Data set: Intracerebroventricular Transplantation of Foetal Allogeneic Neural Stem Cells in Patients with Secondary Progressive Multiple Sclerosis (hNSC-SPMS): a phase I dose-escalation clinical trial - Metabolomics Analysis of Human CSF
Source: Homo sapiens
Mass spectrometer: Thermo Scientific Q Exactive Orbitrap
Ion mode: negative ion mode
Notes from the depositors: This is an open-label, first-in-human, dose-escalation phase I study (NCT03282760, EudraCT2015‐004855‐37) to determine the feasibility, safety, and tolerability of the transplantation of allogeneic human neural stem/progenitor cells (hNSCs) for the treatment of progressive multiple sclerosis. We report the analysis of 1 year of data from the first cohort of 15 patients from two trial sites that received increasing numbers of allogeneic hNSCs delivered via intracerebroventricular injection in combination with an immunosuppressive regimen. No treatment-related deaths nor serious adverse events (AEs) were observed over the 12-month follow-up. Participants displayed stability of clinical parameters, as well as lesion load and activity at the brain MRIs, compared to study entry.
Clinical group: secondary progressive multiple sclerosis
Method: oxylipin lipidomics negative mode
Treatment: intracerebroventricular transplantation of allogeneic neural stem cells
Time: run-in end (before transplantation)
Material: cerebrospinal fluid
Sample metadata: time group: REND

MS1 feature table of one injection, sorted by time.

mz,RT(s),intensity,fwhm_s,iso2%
300.135,168,1.2e5,3,36
225.149,168,8.5e4,2,-
342.101,168,5.0e4,3,-
378.151,168,3.8e4,3,-
326.129,168,3.4e4,2,-
170.833,169,6.3e4,75,-
354.190,169,6.1e4,2,-
242.570,169,3.2e4,2,-
237.044,169,2.8e4,4,-
239.903,169,6.4e4,70,-
229.874,169,2.4e4,66,-
226.987,169,6.9e4,6,-
201.149,169,4.0e4,13,-
300.026,171,1.6e5,2,-
301.024,171,1.2e5,3,-
225.007,171,1.1e5,4,-
345.032,171,5.4e4,3,-
166.050,171,5.0e4,5,-
367.014,171,4.5e4,2,-
353.014,171,4.5e4,2,-
251.096,172,5.9e4,5,-
322.000,172,2.3e4,8,-
127.039,173,2.5e4,4,-
301.166,173,3.7e4,4,-
239.949,174,4.9e4,68,-
127.039,174,2.9e4,5,-
247.983,175,3.1e4,69,-
221.983,176,4.8e4,66,-
179.071,176,3.4e4,28,-
209.085,177,1.9e5,2,-
146.922,177,6.1e4,8,-
304.040,178,3.0e4,4,-
146.922,178,5.7e4,4,-
127.039,179,2.8e4,5,-
269.140,179,2.4e4,7,-
273.171,179,6.1e4,12,-
279.128,180,2.2e4,2,-
289.070,180,4.2e4,9,-
409.235,180,3.0e4,5,-
150.915,181,2.7e4,109,-
221.082,181,2.2e5,9,-
347.011,181,5.6e4,2,-
282.995,181,4.8e4,3,-
302.005,182,7.7e4,3,-
303.003,182,5.7e4,3,-
299.187,183,3.5e4,7,-
329.176,183,2.4e4,2,-
281.137,183,3.4e4,9,-
290.198,183,2.8e4,4,-
317.197,184,9.1e4,2,-
211.134,184,3.2e4,16,-
127.039,184,2.6e4,7,-
375.025,185,2.0e5,3,18
357.014,185,9.5e4,4,-
229.144,185,1.4e5,7,-
251.127,186,2.4e4,5,-
315.058,186,2.1e5,2,-
351.035,186,9.6e4,2,53
295.155,186,9.3e4,3,-
291.016,186,7.6e4,2,-
264.030,186,3.1e4,48,-
403.946,186,2.9e5,2,51
413.975,186,1.3e5,2,-
385.022,186,4.7e4,2,-
300.043,186,4.5e4,2,-
205.988,186,4.0e4,68,-
316.058,186,3.9e4,2,-
368.977,186,3.4e4,2,-
317.055,186,2.7e4,2,-
439.923,186,2.2e4,2,-
239.092,187,4.9e4,4,-
195.102,187,2.2e4,4,-
249.113,188,5.4e4,6,-
359.256,188,7.7e4,2,-
256.192,189,1.3e5,3,-
221.118,189,1.2e5,7,-
289.106,189,3.4e4,7,-
250.982,189,3.1e4,68,-
218.119,189,2.8e4,3,-
252.107,189,2.6e4,3,-
210.150,190,2.2e4,2,-
127.039,191,2.5e4,6,-
130.983,191,4.0e4,144,-
279.128,191,2.7e4,3,-
304.915,191,2.7e4,82,-
195.139,192,2.3e4,4,-
315.182,193,1.9e5,3,-
215.165,193,8.0e4,6,-
337.164,193,3.4e4,3,-
209.154,193,1.8e5,3,-
253.145,193,8.6e4,4,-
324.218,193,3.1e4,2,-
116.920,194,3.3e4,82,-
271.192,195,2.6e4,13,-
327.182,195,4.1e4,13,-
209.067,195,3.3e4,77,-
479.944,195,2.2e4,2,-
373.045,196,3.3e5,5,17
427.032,196,3.4e4,5,-
127.039,196,2.9e4,5,-
193.086,196,8.9e4,3,-
255.055,196,5.2e4,2,-
301.024,196,4.4e4,7,-
256.236,196,2.4e4,85,-
299.027,196,2.9e5,7,-
439.923,196,7.9e4,3,69
292.015,196,7.1e4,2,-
300.026,196,4.9e4,7,-
293.013,196,4.0e4,2,-
458.001,196,2.9e4,2,-
413.975,197,2.8e5,3,13
300.043,197,2.5e5,2,-
316.057,197,1.8e5,2,-
368.977,197,1.5e5,2,46
416.962,197,1.5e5,2,58
684.036,197,1.3e5,2,-
301.040,197,1.0e5,2,-
208.975,197,9.7e4,2,-
434.991,197,9.0e4,2,-
359.022,197,7.1e4,2,-
240.064,197,4.9e4,7,-
559.996,197,4.6e4,2,-
441.902,197,4.3e4,2,-
399.010,197,3.6e4,2,-
101.932,197,3.2e4,7,-
283.101,197,3.2e4,2,-
355.029,197,3.2e4,2,-
405.027,197,3.1e4,2,-
282.995,197,2.8e4,3,-
383.033,197,2.5e4,2,-
280.988,197,2.4e4,2,-
385.023,197,2.7e5,2,14
320.033,197,2.1e5,2,-
686.012,197,1.8e5,2,35
461.960,197,1.4e5,2,38
287.045,197,1.3e5,2,-
272.993,197,1.1e5,2,-
655.160,197,1.1e5,97,-
357.014,197,1.1e5,2,-
301.006,197,9.4e4,3,-
154.946,197,8.9e4,2,-
227.986,197,8.4e4,2,-
527.021,197,7.5e4,2,-
454.981,197,7.5e4,2,-
321.030,197,6.9e4,2,-
421.084,197,6.7e4,2,-
228.983,197,6.2e4,2,-
561.975,197,6.0e4,2,-
371.975,197,5.7e4,3,-
371.066,197,5.5e4,108,-
245.997,197,5.5e4,2,-
405.089,197,5.2e4,2,-
420.958,197,4.8e4,2,-
364.931,197,4.6e4,1,-
393.053,197,4.1e4,2,-
405.053,197,3.9e4,2,-
507.031,197,3.9e4,1,-
453.013,197,3.9e4,2,-
385.012,197,3.6e4,2,-
436.969,197,3.5e4,2,-
246.994,197,3.5e4,2,-
397.003,197,3.1e4,2,-
409.932,197,3.0e4,2,-
433.007,197,2.8e4,2,-
408.931,197,2.7e4,3,-
410.930,197,2.6e4,2,-
297.581,197,2.5e4,2,-
438.965,197,2.4e4,2,-
227.201,197,2.3e4,85,-
375.025,197,1.5e5,2,16
227.165,197,1.1e5,7,-
419.960,197,7.8e4,2,-
582.142,197,7.4e4,147,-
400.989,197,5.7e4,2,-
451.931,197,4.0e4,3,-
215.004,197,3.9e4,3,-
372.973,197,3.8e4,2,-
431.031,197,3.7e4,3,-
283.265,197,3.7e4,89,-
401.951,197,3.6e4,3,-
443.899,197,3.0e4,2,-
459.980,197,2.9e4,2,-
484.950,197,2.7e4,2,-
453.928,197,2.6e4,1,-
486.950,197,2.4e4,2,-
421.245,198,4.3e4,3,-
261.099,198,3.2e4,9,-
283.192,198,3.7e4,8,-
230.955,198,2.1e4,66,-
139.006,198,4.2e4,37,-
191.107,199,2.7e4,5,-
177.091,200,3.2e4,4,-
587.979,200,2.6e4,4,-
374.245,200,2.2e4,2,-
156.980,201,2.5e4,77,-
115.920,201,2.3e5,91,-
324.218,202,3.2e4,2,-
459.224,202,5.4e4,1,-
329.234,202,2.3e5,4,-
661.997,202,4.7e4,1,-
